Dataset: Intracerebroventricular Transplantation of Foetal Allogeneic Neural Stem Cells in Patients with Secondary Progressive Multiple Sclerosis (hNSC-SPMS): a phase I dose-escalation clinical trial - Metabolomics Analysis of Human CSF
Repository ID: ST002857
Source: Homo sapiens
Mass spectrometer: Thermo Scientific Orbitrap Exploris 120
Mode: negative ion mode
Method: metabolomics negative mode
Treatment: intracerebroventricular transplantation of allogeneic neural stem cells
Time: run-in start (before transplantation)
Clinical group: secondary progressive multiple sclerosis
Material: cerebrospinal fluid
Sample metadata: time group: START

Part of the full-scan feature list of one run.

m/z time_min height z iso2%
97.041 0.14 9.0e4 - -
93.021 0.17 1.0e5 - -
94.981 0.20 1.4e5 - -
93.021 0.23 9.4e4 - -
155.002 0.23 1.3e5 - -
115.051 0.25 1.3e5 - -
155.002 0.25 1.1e5 - -
97.041 0.26 8.2e4 - -
96.970 0.27 1.0e5 - -
87.009 0.29 1.1e5 - -
116.972 0.30 1.4e5 - -
126.905 0.33 1.0e5 - -
93.021 0.36 1.1e5 - -
115.051 0.37 1.2e5 - -
68.014 0.37 1.5e5 - -
115.051 0.41 1.2e5 - -
116.972 0.43 1.3e5 - -
101.061 0.44 8.5e4 - -
93.021 0.44 9.9e4 - -
155.002 0.45 1.2e5 - -
87.009 0.46 1.0e5 - -
93.021 0.47 1.2e5 - -
93.021 0.50 1.1e5 - -
97.041 0.51 8.7e4 - -
203.023 0.52 1.0e5 1 -
325.065 0.54 1.6e5 1 -
216.854 0.55 1.1e5 - -
244.940 0.55 7.1e5 - -
200.950 0.55 3.1e5 - -
156.960 0.55 1.8e5 - -
432.126 0.55 1.2e5 1 -
245.940 0.55 8.1e4 - -
101.024 0.56 6.2e5 1 -
403.009 0.56 1.4e5 - -
215.559 0.56 2.4e5 2 -
302.052 0.56 1.4e5 - -
118.942 0.56 1.3e5 - -
358.537 0.56 8.5e4 - -
521.642 0.56 6.9e4 - -
87.009 0.56 3.1e5 - -
213.002 0.56 3.1e5 - -
115.051 0.56 1.2e5 - -
203.023 0.56 8.8e4 - -
355.577 0.56 6.6e4 - -
401.051 0.57 3.3e5 1 -
289.068 0.57 2.5e5 1 -
482.161 0.57 1.4e5 - -
329.941 0.57 1.1e5 - -
174.012 0.57 1.0e5 - -
274.972 0.57 1.0e5 - -
189.495 0.57 7.9e4 - -
291.945 0.57 6.5e4 1 -
290.945 0.57 6.4e5 - -
461.146 0.57 1.6e5 2 -
168.999 0.57 1.1e5 - -
436.048 0.57 7.8e4 - -
184.955 0.58 9.3e5 1 -
98.956 0.58 4.3e5 - -
203.947 0.58 4.1e5 - -
196.885 0.58 3.0e5 - -
345.905 0.58 2.2e5 - -
273.010 0.58 2.2e5 - -
293.943 0.58 1.9e5 - -
247.937 0.58 1.8e5 - -
439.964 0.58 1.6e5 - -
292.945 0.58 1.5e5 - -
328.943 0.58 1.3e5 - -
254.949 0.58 1.3e5 - -
405.029 0.58 1.3e5 - -
115.040 0.58 1.2e5 - -
185.955 0.58 1.0e5 - -
238.896 0.58 1.0e5 - -
140.965 0.58 8.8e4 - -
310.953 0.58 8.2e4 - -
353.899 0.58 7.9e4 - -
178.951 0.58 7.6e4 - -
440.962 0.58 7.4e4 - -
443.872 0.58 6.5e4 - -
288.988 0.58 1.2e6 1 -
246.939 0.58 9.3e5 1 37
202.950 0.58 5.0e5 - -
310.969 0.58 4.0e5 - -
344.907 0.58 3.5e5 - -
438.966 0.58 2.0e5 - -
204.945 0.58 1.9e5 - -
406.992 0.58 1.8e5 - -
346.902 0.58 1.7e5 - -
326.934 0.58 1.4e5 - -
101.061 0.58 1.1e5 - -
115.076 0.58 1.0e5 - -
366.889 0.58 1.0e5 - -
442.874 0.58 9.2e4 - -
116.949 0.58 8.4e4 - -
536.934 0.58 7.6e4 - -
425.003 0.58 7.5e4 - -
275.008 0.58 6.6e4 - -
194.927 0.59 1.3e6 - -
420.994 0.59 1.2e5 - -
196.923 0.59 1.1e5 - -
98.956 0.59 4.2e5 - -
248.979 0.59 2.1e5 - -
132.900 0.59 1.9e5 - -
192.958 0.59 1.8e5 - -
299.093 0.59 1.5e5 - -
266.940 0.59 1.0e5 - -
304.898 0.59 1.0e5 - -
189.854 0.59 9.4e4 - -
97.960 0.59 9.3e4 - -
250.976 0.59 8.8e4 - -
146.035 0.59 6.9e4 - -
376.090 0.59 6.4e4 - -
285.073 0.60 9.6e5 1 -
237.007 0.60 9.4e5 1 3
260.078 0.60 8.5e5 1 -
135.895 0.60 6.4e5 - -
283.914 0.60 6.2e5 - -
435.045 0.60 5.9e5 - -
216.909 0.60 5.4e5 - -
94.925 0.60 5.2e5 - -
254.982 0.60 4.5e5 - -
293.045 0.60 3.3e5 - -
264.943 0.60 3.2e5 - -
242.067 0.60 2.5e5 - -
188.856 0.60 2.3e5 - -
137.892 0.60 2.1e5 - -
210.029 0.60 1.8e5 - -
217.016 0.60 1.5e5 - -
302.099 0.60 1.4e5 - -
261.073 0.60 1.1e5 - -
294.993 0.60 1.1e5 - -
98.964 0.60 9.4e4 - -
176.981 0.60 7.7e4 - -
80.002 0.60 7.3e4 - -
318.094 0.60 7.2e4 - -
181.900 0.60 6.8e4 - -
116.972 0.60 6.7e4 - -
209.013 0.60 6.6e4 - -
154.919 0.60 5.3e5 - -
174.041 0.60 3.3e5 - -
145.014 0.60 2.8e5 - -
193.026 0.60 2.7e5 - -
599.194 0.60 2.6e5 - -
179.903 0.60 2.5e5 - -
170.884 0.60 1.4e5 - -
268.851 0.60 1.0e5 - -
154.906 0.60 8.6e4 - -
206.860 0.60 2.8e5 - -
285.911 0.60 2.2e5 - -
94.981 0.60 2.0e5 - -
156.916 0.60 2.0e5 - -
271.057 0.60 1.4e5 - -
275.125 0.60 1.4e5 - -
158.939 0.60 1.3e5 - -
204.034 0.60 1.1e5 - -
627.207 0.60 1.1e5 - -
206.039 0.60 9.4e4 - -
330.842 0.60 7.5e4 - -
113.013 0.60 7.1e4 - -
236.023 0.60 6.5e4 - -
164.838 0.61 1.0e6 - -
202.072 0.61 3.8e5 - -
133.014 0.61 3.5e5 - -
146.046 0.61 2.8e5 - -
189.004 0.61 2.3e5 - -
154.999 0.61 2.1e5 - -
208.857 0.61 2.0e5 - -
195.811 0.61 1.9e5 - -
188.056 0.61 1.6e5 - -
180.900 0.61 1.0e5 - -
170.911 0.61 1.0e5 - -
719.148 0.61 9.1e4 - -
432.091 0.61 8.6e4 - -
85.029 0.61 6.1e5 - -
148.864 0.61 3.5e5 - -
230.067 0.61 2.3e5 - -
248.023 0.61 1.7e5 - -
128.035 0.61 1.7e5 - -
330.482 0.61 9.9e4 - -
329.483 0.61 9.7e4 - -
153.869 0.61 6.6e4 - -
147.030 0.62 8.0e5 - -
205.035 0.62 7.4e5 - -
558.168 0.62 4.7e5 1 -
241.012 0.62 4.6e5 - -
209.030 0.62 4.2e5 - -
88.988 0.62 3.2e5 - -
197.808 0.62 2.9e5 - -
573.108 0.62 2.7e5 1 -
259.022 0.62 2.7e5 - -
132.937 0.62 2.7e5 - -
836.676 0.62 1.9e5 - -
189.040 0.62 1.7e5 - -
732.000 0.62 1.3e5 - -
199.805 0.62 1.2e5 - -
499.657 0.62 1.2e5 - -
326.065 0.62 1.2e5 - -
496.994 0.62 1.1e5 - -
152.996 0.62 1.0e5 - -
72.993 0.62 1.0e5 - -
254.078 0.62 7.9e4 - -
221.013 0.62 7.8e4 - -
122.025 0.62 7.3e4 - -
182.898 0.62 6.9e4 - -
282.916 0.62 1.4e6 1 55
87.009 0.62 1.1e6 - -
94.925 0.62 9.3e5 - -
333.059 0.62 5.3e5 - -
481.660 0.62 3.3e5 - -
365.246 0.62 2.6e5 1 52
290.088 0.62 2.4e5 - -
89.970 0.62 1.7e5 - -
264.906 0.62 1.5e5 - -
96.922 0.62 1.4e5 - -
98.967 0.62 1.4e5 - -
837.008 0.62 1.3e5 3 -
245.114 0.62 1.2e5 - -
500.322 0.62 1.2e5 - -
207.015 0.62 1.2e5 - -
697.329 0.62 1.1e5 - -
498.325 0.62 1.1e5 - -
180.902 0.62 1.1e5 - -
197.055 0.62 1.1e5 - -
229.012 0.62 1.0e5 - -
462.989 0.62 1.0e5 - -
801.340 0.62 1.0e5 - -
560.140 0.62 9.0e4 - -
261.029 0.62 8.9e4 - -
600.198 0.62 7.6e4 - -
261.985 0.62 7.6e4 - -
836.508 0.62 7.4e4 - -
199.019 0.62 6.6e4 - -
267.072 0.63 6.4e5 - -
96.970 0.63 4.3e5 - -
225.062 0.63 2.7e5 - -
211.001 0.63 2.4e5 - -
259.013 0.63 2.2e5 - -
396.115 0.63 2.1e5 - -
130.999 0.63 2.0e5 - -
197.022 0.63 1.9e5 - -
344.075 0.63 1.7e5 - -
695.998 0.63 1.7e5 - -
355.088 0.63 1.6e5 - -
641.664 0.63 1.2e5 - -
99.009 0.63 1.2e5 - -
840.668 0.63 1.0e5 - -
803.337 0.63 1.0e5 - -
800.674 0.63 9.8e4 - -
171.041 0.63 9.8e4 - -
872.675 0.63 9.3e4 - -
661.329 0.63 9.2e4 - -
659.331 0.63 9.0e4 - -
177.041 0.63 8.6e4 - -
328.484 0.63 8.4e4 - -
260.089 0.63 8.0e4 - -
228.994 0.63 7.7e4 - -
516.658 0.63 7.1e4 - -
835.343 0.63 6.9e4 - -
274.104 0.63 6.8e5 1 -
571.112 0.63 5.5e5 - -
140.976 0.63 4.2e5 - -
178.905 0.63 3.2e5 - -
231.099 0.63 2.5e5 - -
694.667 0.63 2.4e5 - -
695.333 0.63 2.1e5 - -
838.672 0.63 1.8e5 - -
632.205 0.63 1.5e5 - -
123.949 0.63 1.4e5 - -
839.337 0.63 1.4e5 - -
409.986 0.63 1.1e5 - -
543.159 0.63 1.1e5 - -
873.342 0.63 1.1e5 - -
356.983 0.63 1.1e5 - -
730.002 0.63 1.0e5 - -
78.959 0.63 1.0e5 - -
425.071 0.63 9.1e4 - -
201.071 0.63 8.5e4 - -
355.984 0.63 7.0e4 - -
553.325 0.63 7.0e4 - -
517.323 0.63 6.7e4 - -
786.999 0.63 6.6e4 - -
171.006 0.64 7.6e5 - -
142.973 0.64 3.9e5 - -
193.035 0.64 3.7e5 - -
72.943 0.64 3.1e5 - -
286.909 0.64 2.9e5 - -
838.007 0.64 2.7e5 - -
179.056 0.64 2.6e5 - -
87.973 0.64 2.4e5 - -
696.664 0.64 2.2e5 - -
117.019 0.64 2.1e5 - -
693.335 0.64 1.6e5 - -
169.832 0.64 1.6e5 - -
197.973 0.64 1.5e5 - -
515.992 0.64 1.4e5 - -
498.991 0.64 1.3e5 - -
103.004 0.64 1.2e5 - -
874.007 0.64 1.1e5 - -
605.663 0.64 1.1e5 - -
82.972 0.64 1.1e5 - -
279.566 0.64 9.7e4 - -
802.005 0.64 9.2e4 - -
346.072 0.64 6.6e4 - -
105.019 0.64 8.3e5 - -
70.946 0.64 4.8e5 - -
170.829 0.64 3.2e5 - -
195.976 0.64 3.1e5 - -
645.130 0.64 3.1e5 1 69
836.009 0.64 2.7e5 - -
193.979 0.64 2.6e5 - -
132.030 0.64 2.1e5 - -
783.671 0.64 2.1e5 - -
840.003 0.64 1.5e5 - -
296.038 0.64 1.5e5 - -
784.337 0.64 1.5e5 - -
125.946 0.64 1.3e5 - -
785.669 0.64 1.3e5 - -
288.778 0.64 1.2e5 3 -
766.004 0.64 1.1e5 - -
307.115 0.64 1.1e5 - -
497.659 0.64 9.8e4 - -
721.147 0.64 9.6e4 - -
768.001 0.64 7.9e4 - -
248.966 0.65 3.5e5 - -
170.833 0.65 2.3e5 - -
168.914 0.65 2.0e5 - -
80.975 0.65 1.7e5 - -
160.842 0.65 1.2e5 - -
337.078 0.65 7.8e4 - -
204.825 0.65 9.5e5 - -
497.093 0.65 7.5e5 1 53
154.934 0.65 7.2e5 - -
184.944 0.65 4.5e5 - -
423.074 0.65 1.7e5 - -
182.947 0.65 7.1e5 - -
390.709 0.66 1.3e6 - -
508.624 0.66 1.2e6 - -
624.541 0.66 1.0e6 - -
332.751 0.66 9.2e5 - -
192.989 0.66 4.2e5 - -
284.775 0.66 1.4e6 - -
578.562 0.66 7.2e5 - -
282.778 0.66 6.4e5 - -
156.878 0.66 4.8e5 - -
516.609 0.66 4.2e5 - -
342.733 0.66 3.5e5 - -
204.942 0.67 9.9e5 - -
124.991 0.67 8.2e5 - -
260.979 0.67 5.9e5 - -
200.973 0.67 1.3e6 - -
78.919 0.67 6.0e5 - -
128.035 0.67 4.7e5 - -
275.054 0.67 2.3e5 - -
610.988 0.68 1.1e6 - -
358.995 0.68 9.4e5 - -
594.975 0.68 8.7e5 - -
187.038 0.68 7.7e5 - -
276.992 0.68 6.9e5 - -
402.974 0.68 5.9e5 - -
830.955 0.68 4.7e5 - -
120.032 0.68 4.1e5 - -
213.049 0.68 4.1e5 - -
619.020 0.68 1.4e6 - -
177.040 0.68 1.2e6 - -
701.023 0.68 9.7e5 - -
485.003 0.68 8.7e5 - -
391.071 0.68 8.3e5 - -
797.042 0.68 8.3e5 - -
325.125 0.68 8.0e5 - -
567.006 0.68 6.7e5 - -
309.068 0.68 6.3e5 - -
473.074 0.68 5.8e5 - -
343.062 0.68 5.6e5 - -
159.030 0.68 5.3e5 - -
484.977 0.68 5.2e5 - -
118.051 0.68 5.0e5 - -
903.005 0.68 4.6e5 - -
649.009 0.68 4.6e5 - -
637.080 0.68 4.4e5 - -
83.025 0.68 4.1e5 - -
589.072 0.68 3.0e5 - -
183.027 0.68 2.3e5 - -
212.065 0.69 1.3e6 - -
739.000 0.69 1.2e6 - -
88.040 0.69 1.0e6 - -
130.062 0.69 8.0e5 - -
821.003 0.69 6.2e5 - -
724.984 0.69 5.3e5 - -
440.998 0.69 4.1e5 - -
125.024 0.69 4.0e5 - -
413.053 0.69 3.1e5 - -
194.988 0.69 2.2e5 - -
888.989 0.69 1.9e5 - -
170.043 0.69 1.8e5 - -
297.119 0.69 8.4e5 - -
121.051 0.69 7.7e5 - -
154.062 0.69 7.0e5 - -
197.032 0.69 4.9e5 - -
806.987 0.69 3.3e5 - -
317.023 0.69 2.7e5 - -
74.025 0.69 2.4e5 - -
